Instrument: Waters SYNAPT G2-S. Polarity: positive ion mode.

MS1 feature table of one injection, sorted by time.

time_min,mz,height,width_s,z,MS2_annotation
4.37,473.197,5.0e3,60,1,
4.37,221.115,4.5e3,17,-,
4.43,130.065,6.8e4,24,-,
4.43,267.120,2.4e4,24,1,
4.51,293.147,4.8e5,17,-,
4.51,271.165,2.4e5,17,-,
4.51,369.151,1.3e5,13,1,
4.51,130.050,4.7e4,17,-,
4.51,328.211,4.6e4,33,-,
4.51,409.182,2.8e4,17,1,
4.51,147.077,2.5e4,17,-,
4.51,286.201,2.2e4,17,-,
4.51,125.096,1.9e4,17,1,
4.51,315.128,1.3e4,17,1,
4.51,385.145,9.9e3,25,1,
4.51,413.140,7.2e3,20,1,
4.51,175.148,6.2e3,17,-,
4.51,135.117,5.1e3,17,-,
4.51,391.133,4.7e3,17,-,
4.56,429.172,1.7e5,17,1,C18H30NaO10+
4.56,269.135,2.6e4,12,-,
4.56,509.161,1.4e4,17,-,
4.56,445.141,1.3e4,12,1,
4.56,149.133,1.2e4,20,-,
4.56,253.141,1.2e4,25,-,
4.56,223.072,8.6e3,25,-,
4.56,197.081,8.5e3,17,-,
4.56,469.202,7.9e3,17,-,
4.56,451.153,6.4e3,17,-,
4.56,195.138,5.7e3,21,-,
4.56,275.125,5.7e3,21,1,
4.56,371.169,5.6e3,24,-,
4.56,147.117,5.2e3,17,-,
4.56,223.094,5.2e3,17,-,
4.56,177.127,4.5e3,25,-,
4.64,449.139,1.7e4,20,-,
4.64,233.116,7.5e3,17,-,
4.70,316.211,7.1e3,16,-,
4.78,369.150,5.9e4,15,1,
4.78,286.200,5.0e4,12,1,
4.78,330.226,3.0e4,15,1,
4.78,311.145,2.7e4,28,1,
4.78,333.129,1.3e4,12,-,
4.78,293.136,1.1e4,32,-,
4.78,291.119,7.2e3,15,1,
4.78,353.156,4.6e3,23,-,
4.84,219.137,5.6e3,20,-,
4.84,223.093,4.9e3,16,-,
4.90,328.210,2.9e4,12,1,
4.98,411.161,1.3e4,16,1,
4.98,235.131,7.3e3,16,-,
4.98,249.073,6.3e3,20,-,
4.98,163.075,5.0e3,12,-,
5.03,449.176,3.9e4,12,-,
5.03,330.226,1.7e4,12,1,
5.03,151.075,1.2e4,12,-,
5.03,457.202,7.0e3,16,1,
5.03,247.132,5.7e3,16,-,
5.11,267.120,1.8e5,16,1,
5.11,303.086,3.8e4,21,-,
5.11,209.117,1.8e4,16,-,
5.11,283.085,1.1e4,21,-,
5.11,501.098,1.0e4,21,-,
5.11,289.101,8.3e3,16,-,
5.11,286.201,7.9e3,16,-,
5.11,191.106,6.1e3,16,1,
5.11,137.060,4.9e3,16,-,
5.11,149.096,4.8e3,20,-,
5.25,431.187,4.1e4,12,1,
5.37,429.171,9.3e3,15,1,
5.44,286.201,1.3e6,16,1,
5.44,227.127,4.5e4,20,-,
5.44,249.109,1.3e4,16,1,
5.44,308.183,1.3e4,23,-,
5.44,328.211,7.9e3,16,-,
5.50,332.242,1.8e4,12,-,
5.58,463.156,4.4e5,17,-,
5.58,151.076,1.5e5,17,-,
5.58,247.132,5.5e4,17,-,C15H19O3+
5.58,265.143,3.1e4,17,-,
5.58,240.064,1.9e4,24,-,
5.58,123.080,1.4e4,17,-,
5.58,203.107,7.7e3,17,-,
5.64,267.120,2.6e4,17,-,
5.64,473.197,1.2e4,17,1,
5.64,425.140,5.0e3,20,-,
5.72,374.253,4.6e5,12,-,
5.72,328.211,5.6e4,15,1,
5.72,337.161,2.5e4,15,1,
5.78,431.187,6.7e4,17,1,
5.78,255.156,1.1e4,20,-,
5.78,224.080,5.8e3,20,-,
5.78,371.166,5.5e3,17,-,
5.78,345.187,5.3e3,20,1,
5.84,286.201,2.7e5,12,-,
5.84,223.094,2.2e4,24,-,
5.84,227.127,1.0e4,15,-,
5.84,130.050,8.2e3,15,-,
5.84,137.096,6.2e3,15,-,
5.92,267.120,2.7e4,13,-,
5.92,501.228,2.6e4,20,-,
5.92,311.146,2.5e4,20,-,
5.92,353.156,1.3e4,17,1,
5.92,387.161,6.8e3,25,-,
5.98,374.252,2.0e5,17,-,
5.98,269.135,1.8e4,17,-,
5.98,372.237,1.8e4,22,1,
5.98,235.131,1.7e4,51,-,
5.98,423.163,9.0e3,29,-,
5.98,279.120,4.7e3,22,-,
6.06,330.227,5.2e5,17,1,
6.06,288.216,2.4e5,25,1,
6.06,356.242,3.0e4,17,-,
6.06,463.156,2.0e4,12,-,C21H28NaO10+
6.06,247.133,1.9e4,17,-,
6.06,229.122,1.6e4,17,-,
6.06,219.138,1.4e4,33,-,
6.06,298.201,1.4e4,17,-,
6.06,201.127,1.3e4,17,-,
6.06,399.197,1.3e4,17,-,
6.06,229.142,1.2e4,22,-,
6.06,151.075,1.0e4,21,-,
6.06,173.132,7.8e3,79,-,
6.06,187.112,7.4e3,24,-,
6.06,469.203,5.9e3,17,-,
6.06,352.210,4.6e3,12,-,
6.12,400.268,1.5e4,25,-,
6.12,427.156,1.3e4,17,1,
6.12,354.117,1.3e4,21,-,
6.12,204.086,1.3e4,21,-,
6.12,455.224,9.8e3,25,-,
6.12,435.197,8.6e3,12,-,
6.12,435.161,7.2e3,17,-,
6.20,310.201,1.6e6,25,1,C17H28NO4+
6.20,308.186,6.2e5,16,-,
6.20,347.221,2.9e5,16,-,C21H31O4+
6.20,329.211,1.4e5,29,-,
6.20,563.245,1.1e5,21,-,
6.20,464.190,6.3e4,25,1,
6.20,251.127,4.5e4,29,1,
6.20,249.111,4.2e4,16,-,
6.20,271.205,2.9e4,21,-,
6.20,349.235,2.5e4,29,-,
6.20,507.257,2.1e4,25,-,
6.20,455.187,2.0e4,21,1,
6.20,317.211,1.7e4,21,-,
6.20,299.201,1.7e4,16,-,
6.20,253.195,1.4e4,24,1,
6.20,269.189,1.1e4,16,-,
6.20,147.080,1.1e4,16,-,
6.20,341.156,1.0e4,38,-,
6.20,131.086,8.6e3,55,-,
6.20,287.200,7.8e3,16,-,
6.20,121.065,6.7e3,21,-,
6.20,149.133,5.9e3,79,-,
6.20,247.094,5.7e3,29,-,
6.26,300.217,1.2e6,12,-,C16H30NO4+
6.26,319.152,1.2e4,17,1,
6.26,139.112,1.0e4,17,-,
6.26,263.125,7.8e3,17,-,
6.26,429.172,6.2e3,50,-,
6.26,233.153,5.9e3,50,-,
6.26,449.176,5.3e3,29,-,
6.26,322.201,5.2e3,33,-,
6.32,565.260,2.1e5,12,-,C27H42NaO11+
6.32,358.258,5.7e4,24,1,
6.32,295.205,2.6e4,24,-,
6.32,291.120,2.6e4,16,-,
6.32,297.167,1.6e4,29,1,
6.32,367.172,1.5e4,21,1,
6.32,385.146,1.2e4,25,-,
6.32,291.158,8.1e3,16,-,
6.32,149.096,7.1e3,38,-,
6.32,205.158,6.7e3,65,-,
6.32,323.146,6.1e3,42,-,
6.32,499.213,5.6e3,38,1,
6.32,273.109,5.4e3,21,-,
6.32,332.186,5.1e3,29,-,
6.40,285.181,4.5e4,17,-,
6.40,381.187,2.9e4,25,1,
6.40,288.159,2.6e4,24,-,
6.40,493.166,1.8e4,13,-,
6.40,505.239,1.7e4,17,-,
6.40,355.172,1.6e4,17,-,
6.40,165.091,1.4e4,17,-,
6.40,281.135,1.1e4,41,-,
6.40,465.246,1.1e4,17,-,
6.40,361.199,1.1e4,29,-,
6.40,121.101,1.0e4,29,-,
6.40,477.171,9.9e3,34,-,
6.40,209.117,9.2e3,17,-,
6.40,281.173,9.0e3,53,-,
6.40,233.116,4.9e3,70,-,
6.46,411.161,4.4e4,17,1,
6.46,325.162,1.9e4,17,-,
6.46,398.253,1.1e4,13,-,
6.46,221.153,8.7e3,67,1,
6.46,249.148,8.5e3,22,-,
6.46,161.133,8.3e3,80,1,
6.46,342.227,7.2e3,33,-,
